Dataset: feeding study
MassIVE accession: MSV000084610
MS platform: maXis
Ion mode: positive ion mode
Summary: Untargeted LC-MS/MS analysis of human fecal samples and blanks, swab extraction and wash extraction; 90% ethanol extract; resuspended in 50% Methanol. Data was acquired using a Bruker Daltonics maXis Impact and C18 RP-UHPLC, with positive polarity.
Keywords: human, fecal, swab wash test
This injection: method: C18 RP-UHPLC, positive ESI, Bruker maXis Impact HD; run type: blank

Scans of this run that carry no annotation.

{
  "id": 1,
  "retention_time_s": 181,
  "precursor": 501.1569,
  "msms": [[501.1571, 100], [301.0705, 8], [317.0850, 6], [98.9771, 5], [251.1257, 5], [411.1246, 4], [243.0518, 4], [283.1266, 4], [157.0178, 4], [471.1195, 4]]
}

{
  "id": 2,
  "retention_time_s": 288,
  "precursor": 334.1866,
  "msms": [[131.0714, 100], [109.0661, 94], [97.0655, 83], [275.1232, 61], [277.1401, 50], [171.0327, 45], [111.0458, 42], [191.0631, 41], [157.0152, 40], [123.0431, 37], [123.0825, 35], [109.1033, 34], [135.0794, 32], [137.0974, 32], [163.1111, 31], [149.0636, 29], [169.0836, 28], [175.1053, 28]]
}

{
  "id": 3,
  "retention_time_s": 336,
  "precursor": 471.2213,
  "msms": [[469.1461, 100], [209.0778, 18], [123.0806, 18], [123.0428, 18], [193.0856, 14], [137.0596, 13], [223.0960, 10], [207.1020, 9], [153.0903, 9], [97.0660, 8], [197.0803, 8], [233.0799, 8], [249.1091, 8], [121.0653, 8], [181.0849, 7], [105.0715, 6], [235.1311, 6], [339.1508, 6], [283.1165, 6], [165.0911, 6], [267.1233, 6], [115.0754, 6]]
}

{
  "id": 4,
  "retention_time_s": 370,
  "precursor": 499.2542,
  "msms": [[497.1785, 100], [233.0805, 40], [381.0947, 35], [123.0421, 29], [237.1120, 28], [181.0836, 24], [123.0804, 22], [209.0791, 20], [255.1203, 14], [281.1341, 13], [251.1250, 13], [277.0717, 13], [193.0851, 12], [195.0987, 11], [253.1437, 10], [121.0650, 10], [125.0592, 10], [137.0567, 10], [179.0695, 10], [309.1686, 9], [267.1237, 9], [235.1317, 9]]
}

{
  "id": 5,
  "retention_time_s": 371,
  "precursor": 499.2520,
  "msms": [[497.1804, 100], [123.0416, 35], [277.0690, 30], [123.0804, 26], [237.1082, 25], [181.0851, 22], [137.0588, 21], [223.0947, 20], [179.0688, 20], [193.0851, 17], [197.0810, 17], [251.1243, 17], [195.1002, 17], [311.1474, 16], [499.2563, 15], [309.1694, 14], [177.0897, 14], [253.1067, 12], [255.1218, 12], [209.0787, 12], [121.0996, 11], [153.0549, 11]]
}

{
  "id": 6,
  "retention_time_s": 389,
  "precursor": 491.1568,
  "msms": [[149.0606, 100], [334.0987, 95], [105.0344, 53], [475.1104, 48], [371.0827, 21], [197.0141, 16], [389.0956, 16], [476.1123, 14], [179.0030, 12], [335.0999, 11], [150.0630, 11], [249.0443, 11], [215.0233, 10], [285.0658, 10], [160.9919, 10], [267.0544, 9], [372.0851, 6], [337.1060, 6], [345.0668, 5], [123.0827, 5], [273.0765, 4], [106.0383, 4]]
}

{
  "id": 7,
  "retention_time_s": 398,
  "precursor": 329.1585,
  "msms": [[149.0605, 100], [105.0337, 38], [165.0551, 20], [123.0812, 19], [121.0287, 15], [197.0784, 13], [97.0650, 11], [137.0979, 10], [123.0426, 9], [329.1599, 9], [119.0858, 8], [109.0659, 8], [139.0054, 7], [193.1235, 7], [121.1038, 6], [157.0172, 5], [189.0469, 5], [181.0841, 5], [253.1116, 5], [151.1140, 5], [255.1218, 5], [165.0914, 5]]
}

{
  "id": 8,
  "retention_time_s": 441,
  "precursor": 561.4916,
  "msms": [[561.4915, 100], [95.0858, 67], [365.1382, 64], [97.0662, 54], [209.0809, 51], [137.0575, 41], [197.0809, 41], [237.1109, 39], [121.1021, 39], [123.0818, 38], [163.0763, 38], [121.0655, 33], [149.0984, 32], [123.0429, 32], [109.0655, 32], [181.0856, 30], [124.0859, 28], [195.1015, 28], [223.0943, 26], [169.0870, 25], [267.1254, 25], [255.1202, 24]]
}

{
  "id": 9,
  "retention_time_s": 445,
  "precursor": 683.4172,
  "msms": [[683.4133, 100], [123.0434, 7], [181.0859, 7], [197.0799, 6], [133.0883, 5], [247.2084, 5], [209.0818, 4], [177.1170, 4], [89.0607, 4], [121.0648, 4], [123.0805, 4], [237.1111, 4], [267.1210, 4], [255.1233, 4], [680.4064, 3], [253.1062, 3], [291.2343, 3], [207.1017, 3], [311.1458, 3], [179.1062, 3], [369.1877, 3], [385.1841, 3]]
}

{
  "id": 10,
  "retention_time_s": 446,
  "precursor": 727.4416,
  "msms": [[727.4423, 100], [123.0816, 8], [137.0592, 7], [197.0787, 7], [295.1541, 7], [133.0870, 6], [113.0598, 6], [123.0418, 6], [267.1226, 6], [181.0872, 6], [223.0991, 6], [237.1127, 5], [247.2078, 5], [341.1621, 5], [385.1854, 5], [99.0450, 5], [209.0813, 5], [139.0747, 5], [179.0697, 4], [725.3750, 4], [253.1056, 4], [89.0611, 4]]
}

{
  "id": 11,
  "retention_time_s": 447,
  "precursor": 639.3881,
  "msms": [[639.3875, 100], [209.0796, 9], [137.0583, 8], [133.0868, 7], [123.0434, 7], [123.0807, 7], [323.1497, 6], [197.0820, 5], [181.0832, 5], [193.0865, 5], [295.1541, 5], [251.1296, 4], [247.2086, 4], [237.1145, 4], [341.1644, 4], [223.0967, 4], [309.1313, 4], [169.0871, 3], [165.0914, 3], [365.1383, 3], [177.1127, 3], [369.1901, 3]]
}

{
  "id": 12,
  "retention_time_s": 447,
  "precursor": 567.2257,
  "msms": [[567.2249, 100], [347.1141, 17], [445.1888, 13], [181.0847, 7], [193.0854, 5], [251.1284, 5], [123.0801, 5], [267.1234, 5], [195.1026, 4], [209.0822, 4], [223.0937, 4], [137.0589, 4], [123.0418, 4], [309.1684, 4], [121.0642, 4], [307.1520, 4], [139.0773, 3], [295.1221, 3], [235.1341, 3], [197.0783, 3], [233.0773, 3], [99.0448, 3]]
}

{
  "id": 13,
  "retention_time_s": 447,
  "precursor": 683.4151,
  "msms": [[683.4133, 100], [209.0823, 14], [123.0423, 14], [197.0814, 12], [123.0816, 11], [137.0580, 11], [237.1120, 11], [195.1004, 9], [323.1490, 9], [121.0637, 8], [165.0925, 8], [341.1595, 7], [181.0857, 7], [383.1728, 7], [367.1723, 6], [223.0956, 6], [339.1473, 6], [365.1924, 5], [681.3420, 5], [369.1881, 5], [381.1887, 5], [97.0653, 5]]
}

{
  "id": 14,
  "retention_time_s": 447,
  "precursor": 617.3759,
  "msms": [[540.0111, 100], [617.3774, 94], [558.0237, 36], [477.9948, 29], [476.0010, 20], [455.9908, 19], [415.9785, 18], [393.9756, 15], [413.9796, 15], [331.9553, 14], [319.2290, 13], [123.0417, 12], [209.0781, 11], [255.1235, 10], [329.1584, 9], [197.0796, 9], [295.1552, 8], [351.9650, 8], [181.0859, 7], [123.0810, 7], [125.9924, 7], [247.2065, 7]]
}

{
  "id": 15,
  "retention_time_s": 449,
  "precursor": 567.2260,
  "msms": [[567.2268, 100], [347.1126, 36], [209.0801, 25], [123.0814, 24], [237.1100, 21], [123.0418, 19], [137.0587, 18], [445.1881, 17], [295.1531, 15], [181.0837, 15], [323.1487, 15], [267.1249, 15], [193.0859, 14], [135.0813, 14], [295.1166, 13], [211.0950, 13], [179.0698, 13], [97.0657, 13], [285.1326, 12], [251.1283, 12], [197.0800, 11], [207.1015, 11]]
}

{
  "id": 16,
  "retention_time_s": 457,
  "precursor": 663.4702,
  "msms": [[663.4709, 100], [661.4529, 13], [184.0750, 8], [123.0414, 3], [329.1605, 2], [181.0846, 2], [237.1107, 2], [193.0852, 1], [137.0601, 1], [97.0660, 1], [251.1269, 1], [279.1221, 1], [197.0783, 1], [295.1512, 1], [209.0839, 1], [99.0451, 1], [123.0792, 1], [195.1003, 1], [235.1362, 1], [121.0642, 1], [111.0817, 1], [379.2139, 1]]
}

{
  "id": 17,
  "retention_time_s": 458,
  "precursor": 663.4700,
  "msms": [[663.4718, 100], [661.4584, 11], [184.0744, 9], [123.0428, 3], [197.0795, 3], [123.0816, 2], [267.1221, 2], [295.1534, 2], [341.1597, 2], [193.0862, 1], [211.0950, 1], [179.1087, 1], [181.0857, 1], [179.0696, 1], [209.0819, 1], [329.1585, 1], [195.1057, 1], [309.1385, 1], [183.0672, 1], [327.1387, 1], [101.0612, 1], [367.1732, 1]]
}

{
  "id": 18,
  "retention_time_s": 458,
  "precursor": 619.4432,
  "msms": [[619.4442, 100], [540.0115, 46], [477.9930, 18], [558.0217, 15], [455.9910, 13], [475.9969, 12], [393.9723, 12], [617.4283, 11], [415.9754, 6], [413.9796, 5], [331.9572, 4], [457.9871, 3], [541.0140, 3], [269.9391, 3], [351.9632, 3], [289.9448, 3], [287.9497, 3], [123.0420, 3], [123.0824, 3], [329.9616, 2], [291.9416, 2], [353.9571, 2]]
}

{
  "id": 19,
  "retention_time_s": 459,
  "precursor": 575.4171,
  "msms": [[575.4173, 100], [573.4017, 11], [149.0610, 5], [123.0426, 4], [163.0767, 3], [123.0824, 2], [181.0867, 2], [137.0973, 2], [255.1248, 1], [197.0793, 1], [97.0665, 1], [295.1490, 1], [329.1591, 1], [211.0964, 1], [169.0871, 1], [139.0767, 1], [101.0609, 1], [105.0344, 1], [267.1226, 1], [193.0868, 1], [269.1380, 1], [137.0595, 1]]
}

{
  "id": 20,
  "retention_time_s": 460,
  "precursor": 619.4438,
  "msms": [[619.4438, 100], [540.0102, 35], [477.9929, 13], [558.0204, 12], [617.4303, 7], [475.9979, 7], [455.9908, 6], [393.9735, 6], [413.9803, 6], [331.9543, 4], [415.9753, 4], [351.9632, 3], [541.0093, 3], [289.9425, 2], [373.9690, 2], [287.9482, 2], [457.9880, 2], [478.9905, 1], [309.9503, 1], [411.9845, 1], [559.0276, 1], [333.9531, 1]]
}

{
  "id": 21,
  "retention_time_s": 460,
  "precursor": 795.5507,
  "msms": [[795.5504, 100], [123.0425, 3], [197.0777, 3], [123.0804, 2], [97.0653, 2], [793.5332, 2], [237.1126, 2], [209.0809, 2], [255.1214, 1], [251.1279, 1], [311.1481, 1], [137.0589, 1], [211.0950, 1], [793.4861, 1], [137.0987, 1], [453.2084, 1], [179.0702, 1], [267.1202, 1], [195.0988, 1], [283.1188, 1], [351.1775, 1], [341.1592, 1]]
}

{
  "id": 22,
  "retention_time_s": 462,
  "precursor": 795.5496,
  "msms": [[795.5497, 100], [197.0781, 1], [137.0574, 1], [123.0812, 1], [123.0428, 1], [793.5362, 1], [267.1186, 1], [237.1121, 1], [139.0763, 1], [97.0646, 1], [179.0684, 1], [209.0791, 1], [251.1288, 1], [195.1014, 1], [381.1927, 1], [793.4778, 1], [367.1765, 1], [253.1074, 1], [221.1150, 1], [210.0860, 1], [393.1966, 1], [425.2188, 1]]
}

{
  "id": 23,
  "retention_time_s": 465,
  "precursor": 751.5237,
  "msms": [[751.5238, 100], [137.0583, 1], [123.0417, 1], [385.1878, 1], [223.0957, 1], [209.0817, 1]]
}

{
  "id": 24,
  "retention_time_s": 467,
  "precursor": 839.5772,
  "msms": [[839.5766, 100], [123.0426, 1], [197.0798, 1], [133.0866, 1], [255.1224, 1], [181.0826, 1], [237.1125, 1], [123.0819, 1], [89.0614, 1], [137.0599, 1]]
}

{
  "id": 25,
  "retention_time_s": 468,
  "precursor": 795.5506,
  "msms": [[795.5506, 100], [123.0816, 1], [123.0426, 1]]
}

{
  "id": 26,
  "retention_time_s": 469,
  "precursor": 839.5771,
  "msms": [[839.5771, 100], [123.0437, 1], [211.0944, 1], [181.0854, 1], [237.1094, 1]]
}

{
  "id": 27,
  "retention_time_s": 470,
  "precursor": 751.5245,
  "msms": [[751.5238, 100]]
}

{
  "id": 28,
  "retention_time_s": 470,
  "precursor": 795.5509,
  "msms": [[795.5505, 100], [209.0798, 1], [123.0418, 1]]
}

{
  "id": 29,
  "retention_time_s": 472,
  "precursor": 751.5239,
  "msms": [[751.5236, 100], [445.2372, 6], [446.2401, 2], [447.2438, 1]]
}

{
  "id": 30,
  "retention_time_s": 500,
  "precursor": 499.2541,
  "msms": [[123.0423, 100], [123.0816, 79], [237.1115, 54], [209.0801, 52], [295.1541, 46], [195.1017, 44], [181.0874, 43], [109.1014, 42], [197.0798, 39], [179.0712, 32], [499.2518, 32], [221.1188, 30], [253.1037, 28], [281.1400, 27], [223.0932, 26], [309.1707, 26], [97.0671, 25], [325.1622, 25], [497.2623, 25], [255.1261, 25], [183.0640, 25], [251.1271, 24]]
}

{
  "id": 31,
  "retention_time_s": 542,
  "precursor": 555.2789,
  "msms": [[181.0856, 100], [123.0426, 89], [237.1113, 69], [311.1466, 53], [251.1257, 51], [295.1518, 46], [123.0823, 42], [295.1177, 41], [139.0750, 41], [179.0703, 40], [137.0579, 38], [193.0839, 38], [195.1006, 36], [235.1326, 34], [209.0793, 32], [267.1219, 31], [223.0982, 31], [553.2960, 30], [99.0450, 29], [255.1211, 29], [163.0745, 28], [177.0907, 27]]
}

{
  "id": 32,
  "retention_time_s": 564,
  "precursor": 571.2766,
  "msms": [[123.0422, 100], [209.0796, 79], [181.0853, 63], [195.1008, 57], [295.1543, 57], [137.0579, 57], [197.0797, 49], [267.1190, 49], [329.1597, 48], [255.1218, 42], [569.2989, 40], [311.1461, 37], [251.1250, 37], [237.1138, 33], [123.0811, 32], [193.0834, 32], [383.2074, 30], [253.1092, 30], [235.1311, 28], [269.1356, 27], [323.1505, 27], [325.1642, 26]]
}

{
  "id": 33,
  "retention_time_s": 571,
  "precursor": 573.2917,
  "msms": [[123.0424, 100], [329.1589, 72], [181.0838, 64], [123.0806, 61], [255.1212, 55], [137.0583, 54], [237.1105, 51], [209.0795, 50], [197.0792, 48], [195.1000, 47], [295.1523, 39], [573.2930, 34], [571.3138, 33], [253.1059, 32], [153.0532, 32], [179.0679, 31], [269.1371, 30], [327.1424, 29], [183.0628, 28], [223.0947, 28], [97.0652, 27], [193.0839, 27]]
}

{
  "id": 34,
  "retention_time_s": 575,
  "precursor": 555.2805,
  "msms": [[123.0420, 100], [195.0989, 79], [181.0846, 75], [237.1099, 69], [193.0846, 66], [123.0814, 60], [209.0794, 55], [177.0905, 46], [179.0688, 44], [295.1528, 44], [97.0650, 44], [295.1168, 42], [553.2941, 42], [137.0579, 41], [251.1240, 39], [253.1055, 36], [255.1219, 35], [267.1216, 35], [179.1063, 34], [309.1676, 34], [165.0888, 33], [293.1356, 32]]
}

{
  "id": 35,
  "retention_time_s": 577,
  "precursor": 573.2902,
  "msms": [[123.0421, 100], [137.0583, 75], [197.0795, 69], [329.1599, 67], [571.4704, 63], [181.0845, 63], [195.0992, 60], [255.1214, 57], [311.1479, 42], [295.1529, 38], [237.1098, 38], [123.0806, 37], [325.1620, 31], [271.1173, 29], [251.1263, 29], [223.0943, 28], [267.1197, 27], [573.2957, 26], [571.3208, 25], [179.1038, 25], [207.0981, 24], [269.1363, 24]]
}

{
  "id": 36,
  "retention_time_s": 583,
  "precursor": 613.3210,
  "msms": [[123.0422, 100], [181.0839, 84], [195.1005, 68], [329.1597, 67], [237.1111, 62], [197.0781, 61], [311.1472, 60], [209.0788, 56], [295.1523, 53], [137.0571, 47], [339.1460, 44], [255.1207, 43], [341.1586, 42], [97.0653, 38], [613.3177, 38], [323.1476, 37], [223.0951, 37], [235.1330, 34], [179.1070, 33], [253.1068, 33], [123.0795, 33], [179.0680, 33]]
}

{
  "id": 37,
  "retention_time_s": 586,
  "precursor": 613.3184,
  "msms": [[123.0417, 100], [137.0576, 73], [181.0841, 69], [209.0792, 69], [195.0998, 66], [311.1476, 64], [295.1534, 64], [237.1120, 57], [329.1612, 57], [255.1206, 53], [341.1582, 53], [123.0813, 48], [309.1326, 46], [251.1276, 39], [193.0841, 38], [223.0966, 37], [325.1631, 35], [611.3363, 35], [369.1933, 35], [353.1620, 34], [613.3192, 34], [153.0536, 33]]
}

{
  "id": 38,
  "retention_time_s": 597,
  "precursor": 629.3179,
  "msms": [[123.0418, 100], [329.1598, 97], [181.0847, 94], [137.0584, 81], [237.1116, 80], [209.0788, 72], [197.0799, 69], [123.0807, 65], [255.1217, 61], [311.1457, 60], [323.1485, 59], [341.1570, 58], [295.1554, 56], [195.0992, 55], [325.1643, 50], [369.1905, 43], [327.1453, 42], [223.0960, 38], [629.3203, 35], [627.5009, 34], [313.1619, 34], [253.1055, 32]]
}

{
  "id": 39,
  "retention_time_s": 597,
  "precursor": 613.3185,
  "msms": [[123.0424, 100], [237.1110, 69], [181.0851, 67], [329.1567, 66], [209.0798, 60], [311.1487, 59], [123.0815, 57], [197.0796, 56], [295.1519, 52], [137.0584, 47], [223.0939, 42], [309.1324, 41], [195.0985, 41], [255.1203, 41], [251.1256, 37], [323.1464, 36], [193.0845, 36], [341.1574, 34], [325.1639, 34], [253.1033, 34], [295.1177, 34], [369.1883, 33]]
}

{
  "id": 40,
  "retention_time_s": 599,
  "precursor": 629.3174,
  "msms": [[329.1588, 100], [123.0420, 83], [181.0846, 62], [197.0777, 62], [237.1092, 59], [209.0791, 59], [137.0580, 51], [323.1476, 50], [255.1203, 50], [311.1469, 47], [195.1004, 44], [325.1655, 42], [295.1529, 40], [223.0949, 37], [193.0856, 34], [267.1223, 33], [123.0816, 33], [183.0649, 32], [341.1578, 30], [327.1450, 29], [369.1891, 29], [179.1057, 29]]
}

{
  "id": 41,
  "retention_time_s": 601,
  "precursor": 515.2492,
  "msms": [[123.0423, 100], [181.0854, 98], [123.0809, 88], [237.1116, 88], [137.0584, 73], [255.1215, 72], [197.0793, 70], [256.2635, 49], [209.0788, 43], [283.2611, 42], [195.0990, 41], [179.0688, 38], [512.5049, 36], [138.0649, 36], [513.2664, 35], [183.0630, 35], [139.0746, 34], [267.1214, 34], [113.0602, 34], [99.0441, 32], [251.1263, 31], [223.0959, 30]]
}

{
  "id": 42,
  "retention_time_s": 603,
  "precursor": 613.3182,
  "msms": [[181.0849, 100], [137.0583, 83], [255.1213, 78], [123.0422, 75], [329.1592, 74], [311.1497, 71], [209.0804, 65], [237.1112, 65], [295.1528, 62], [195.1005, 61], [197.0780, 57], [253.1049, 51], [341.1580, 51], [123.0807, 50], [613.3229, 46], [193.0831, 45], [323.1493, 42], [325.1614, 42], [267.1222, 41], [179.0689, 40], [369.1925, 37], [309.1685, 36]]
}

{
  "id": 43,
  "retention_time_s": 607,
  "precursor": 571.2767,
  "msms": [[123.0421, 100], [237.1092, 88], [197.0785, 86], [329.1584, 83], [181.0841, 80], [195.1008, 68], [311.1491, 59], [255.1210, 54], [123.0804, 50], [223.0974, 50], [209.0796, 48], [179.1055, 46], [295.1526, 45], [251.1277, 44], [193.0841, 43], [253.1049, 43], [137.0566, 39], [211.0946, 36], [97.0657, 36], [325.1660, 34], [235.1326, 32], [323.1487, 30]]
}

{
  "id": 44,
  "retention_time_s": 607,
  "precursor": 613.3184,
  "msms": [[123.0418, 100], [195.0985, 67], [209.0793, 64], [237.1127, 61], [181.0836, 61], [329.1592, 58], [137.0581, 57], [341.1577, 54], [197.0793, 51], [311.1487, 50], [295.1535, 44], [123.0812, 40], [323.1491, 40], [325.1647, 39], [309.1349, 36], [307.1504, 34], [255.1201, 34], [369.1879, 34], [193.0843, 33], [253.1049, 30], [267.1209, 29], [179.0687, 28]]
}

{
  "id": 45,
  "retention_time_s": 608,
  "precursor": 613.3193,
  "msms": [[181.0838, 100], [329.1583, 83], [123.0415, 73], [311.1450, 71], [137.0576, 67], [295.1530, 66], [197.0807, 57], [209.0789, 56], [237.1086, 55], [195.1002, 47], [255.1207, 45], [123.0813, 40], [309.1679, 39], [341.1603, 36], [325.1626, 33], [267.1218, 32], [323.1480, 32], [235.1319, 31], [313.1600, 30], [295.1178, 30], [193.0858, 30], [177.0893, 28]]
}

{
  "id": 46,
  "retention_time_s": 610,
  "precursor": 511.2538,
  "msms": [[123.0417, 100], [209.0793, 72], [181.0841, 65], [193.0851, 53], [123.0798, 52], [267.1224, 51], [251.1254, 51], [237.1083, 47], [109.1006, 47], [137.0961, 47], [509.2673, 44], [137.0572, 41], [197.0804, 40], [97.0647, 39], [283.2634, 38], [511.2586, 38], [223.0949, 35], [179.1062, 33], [295.1516, 33], [121.0637, 31], [256.2643, 31], [195.1015, 30]]
}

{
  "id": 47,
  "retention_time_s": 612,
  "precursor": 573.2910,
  "msms": [[123.0416, 100], [329.1580, 100], [571.4672, 70], [181.0843, 69], [255.1205, 68], [197.0811, 59], [195.1000, 53], [237.1095, 52], [137.0587, 48], [97.0653, 47], [137.0962, 45], [251.1273, 38], [123.0803, 37], [209.0795, 34], [179.0677, 33], [311.1456, 33], [571.3075, 31], [267.1208, 31], [183.0640, 31], [295.1511, 30], [163.1123, 30], [101.0607, 29]]
}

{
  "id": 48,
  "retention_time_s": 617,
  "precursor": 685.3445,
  "msms": [[209.0795, 100], [329.1588, 90], [123.0432, 83], [381.1862, 78], [123.0795, 73], [195.0984, 67], [295.1514, 67], [137.0584, 67], [181.0828, 67], [193.0840, 63], [237.1127, 59], [369.1882, 57], [311.1468, 55], [385.1855, 48], [683.5549, 48], [255.1212, 47], [325.1649, 45], [197.0808, 44], [223.0944, 44], [341.1585, 42], [353.1596, 40], [267.1211, 39]]
}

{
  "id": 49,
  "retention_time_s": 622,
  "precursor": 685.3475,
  "msms": [[123.0414, 100], [137.0579, 75], [209.0793, 74], [329.1576, 73], [341.1589, 67], [255.1226, 64], [195.0997, 63], [197.0789, 59], [237.1098, 59], [181.0840, 58], [193.0852, 58], [381.1898, 53], [369.1894, 52], [311.1493, 51], [683.5618, 49], [123.0804, 47], [295.1530, 45], [179.1067, 45], [183.0643, 39], [325.1658, 38], [323.1472, 38], [253.1053, 38]]
}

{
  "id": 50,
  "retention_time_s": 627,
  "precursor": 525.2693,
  "msms": [[209.0799, 100], [123.0413, 99], [123.0812, 96], [181.0835, 90], [223.0953, 76], [195.0985, 75], [109.1008, 70], [267.1209, 70], [137.0970, 64], [193.0832, 55], [165.0890, 52], [251.1232, 51], [237.1121, 50], [179.0683, 49], [523.2849, 48], [277.1419, 46], [525.2729, 45], [279.1233, 44], [295.1538, 44], [197.0806, 42], [124.0874, 41], [163.0750, 40]]
}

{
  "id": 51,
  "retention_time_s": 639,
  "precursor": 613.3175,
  "msms": [[181.0842, 100], [311.1462, 78], [123.0805, 74], [295.1530, 71], [123.0424, 66], [197.0787, 63], [237.1108, 59], [329.1579, 56], [137.0563, 55], [323.1488, 47], [179.1074, 44], [309.1334, 41], [179.0679, 38], [255.1221, 38], [611.3276, 36], [253.1068, 35], [193.0849, 35], [209.0791, 33], [109.0649, 32], [124.0862, 32], [235.1305, 32], [341.1599, 31]]
}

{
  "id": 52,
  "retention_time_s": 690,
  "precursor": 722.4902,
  "msms": [[551.3311, 100], [607.3927, 93], [495.2687, 78], [663.4550, 62], [552.3336, 43], [608.3951, 37], [664.4594, 29], [496.2699, 29], [439.2033, 22], [685.4381, 17], [609.3956, 8], [123.0817, 7], [553.3369, 7], [497.2728, 7], [665.4575, 6], [686.4364, 5], [123.0432, 5], [137.0575, 5], [209.0812, 4], [97.0657, 4], [440.2105, 4], [137.0958, 4]]
}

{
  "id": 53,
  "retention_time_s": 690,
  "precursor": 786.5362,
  "msms": [[124.0872, 100], [607.3923, 48], [551.3286, 41], [663.4550, 35], [495.2678, 30], [664.4565, 19], [608.3926, 16], [552.3321, 15], [496.2755, 13], [123.0423, 9], [137.0590, 9], [181.0842, 8], [123.0813, 8], [439.2054, 8], [237.1106, 8], [195.1005, 8], [122.0973, 7], [427.2271, 6], [397.1841, 6], [177.0876, 6], [253.1061, 6], [137.0966, 6]]
}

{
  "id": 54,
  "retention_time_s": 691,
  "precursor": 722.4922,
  "msms": [[495.2673, 100], [551.3298, 98], [607.3931, 91], [663.4546, 67], [608.3946, 38], [552.3322, 34], [496.2698, 30], [664.4576, 28], [439.2051, 17], [685.4376, 15], [665.4615, 8], [609.3972, 7], [553.3394, 6], [686.4445, 6], [123.0421, 6], [497.2719, 5], [123.0807, 4], [440.2072, 4]]
}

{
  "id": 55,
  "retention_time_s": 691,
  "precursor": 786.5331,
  "msms": [[124.0870, 100], [551.3297, 47], [607.3906, 41], [663.4534, 40], [495.2676, 28], [608.3950, 23], [664.4559, 15], [552.3325, 15], [496.2704, 10], [122.0971, 9], [125.0916, 8], [123.0810, 7], [123.0416, 7], [439.2086, 6], [237.1079, 6], [255.1221, 5], [197.0772, 5], [665.4562, 5], [125.0587, 5], [169.0865, 4], [209.0787, 4], [137.0967, 4]]
}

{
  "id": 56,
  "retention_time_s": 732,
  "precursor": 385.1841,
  "msms": [[255.1200, 100], [123.0415, 71], [183.0632, 63], [121.0637, 40], [123.0793, 31], [137.0580, 31], [179.0678, 30], [181.0842, 29], [237.1092, 24], [253.1042, 22], [197.0795, 20], [179.1065, 16], [165.0534, 16], [99.0436, 14], [385.1842, 13], [223.0938, 13], [139.0745, 13], [323.1439, 13], [209.0809, 12], [125.0214, 12], [251.0920, 12], [137.0950, 12]]
}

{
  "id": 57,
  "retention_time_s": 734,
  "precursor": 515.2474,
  "msms": [[123.0413, 100], [181.0836, 54], [255.1209, 43], [123.0810, 37], [197.0778, 37], [195.0980, 37], [237.1108, 36], [209.0782, 36], [295.1508, 34], [183.0640, 32], [137.0594, 31], [267.1204, 28], [513.2577, 27], [179.1048, 25], [139.0751, 23], [269.1361, 23], [325.1628, 21], [165.0539, 20], [235.1300, 19], [309.1683, 18], [271.1156, 17], [223.0916, 16]]
}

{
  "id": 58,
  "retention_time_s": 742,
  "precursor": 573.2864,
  "msms": [[123.0415, 100], [329.1583, 66], [181.0830, 55], [197.0784, 51], [137.0575, 50], [311.1463, 48], [255.1202, 46], [237.1092, 44], [209.0788, 40], [195.0985, 39], [223.0947, 39], [571.2711, 36], [179.0680, 35], [267.1220, 35], [295.1508, 34], [313.1624, 33], [571.3013, 31], [283.1160, 29], [251.1254, 28], [183.0625, 26], [573.2918, 25], [269.1369, 22]]
}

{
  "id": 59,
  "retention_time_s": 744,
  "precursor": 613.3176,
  "msms": [[329.1575, 100], [123.0415, 90], [181.0826, 66], [295.1535, 66], [237.1084, 55], [209.0791, 54], [311.1422, 54], [195.0990, 54], [197.0787, 51], [341.1586, 47], [613.3180, 44], [255.1200, 43], [611.3287, 43], [235.1310, 42], [137.0586, 41], [183.0633, 37], [325.1595, 35], [253.1432, 33], [323.1461, 32], [253.1038, 30], [293.1389, 30], [309.1336, 27]]
}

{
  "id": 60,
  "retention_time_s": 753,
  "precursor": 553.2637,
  "msms": [[550.6289, 100], [123.0420, 99], [237.1092, 67], [551.6340, 67], [195.0987, 48], [181.0839, 48], [209.0794, 47], [295.1167, 45], [295.1516, 44], [137.0566, 41], [193.0838, 38], [179.0668, 37], [277.1408, 36], [323.1449, 34], [551.3536, 34], [309.1678, 33], [235.1299, 33], [223.0960, 31], [307.1513, 31], [311.1442, 27], [251.1269, 25], [279.1210, 24]]
}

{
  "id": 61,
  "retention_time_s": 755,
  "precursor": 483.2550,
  "msms": [[237.1100, 100], [123.0421, 92], [295.1521, 71], [209.0786, 66], [235.1310, 58], [181.0842, 54], [251.1247, 52], [195.0992, 50], [223.0943, 49], [481.2457, 49], [137.0561, 45], [483.2604, 42], [179.0682, 38], [351.1787, 37], [197.0787, 35], [277.1439, 33], [239.0891, 28], [255.1180, 28], [193.0827, 27], [179.1058, 26], [183.0593, 23], [267.1205, 22]]
}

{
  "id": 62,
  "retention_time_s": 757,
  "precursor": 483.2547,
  "msms": [[237.1102, 100], [123.0418, 78], [209.0777, 66], [181.0840, 56], [483.2530, 51], [195.0989, 49], [235.1305, 45], [295.1510, 44], [179.0684, 40], [223.0962, 38], [193.0826, 37], [293.1374, 33], [137.0573, 32], [221.1149, 30], [481.2469, 29], [255.1221, 27], [251.1264, 26], [183.0629, 26], [267.1215, 26], [351.1753, 26], [177.0878, 24], [179.1044, 24]]
}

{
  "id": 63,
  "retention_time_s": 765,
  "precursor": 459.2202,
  "msms": [[123.0416, 100], [197.0777, 45], [255.1213, 43], [183.0629, 38], [181.0838, 37], [137.0577, 36], [237.1104, 33], [165.0505, 26], [195.1002, 24], [193.0842, 20], [179.0671, 18], [329.1543, 17], [269.1381, 17], [209.0803, 15], [457.3367, 14], [271.1156, 14], [121.0606, 13], [457.2396, 13], [211.0936, 13], [163.0718, 12], [253.1046, 11], [297.1286, 11]]
}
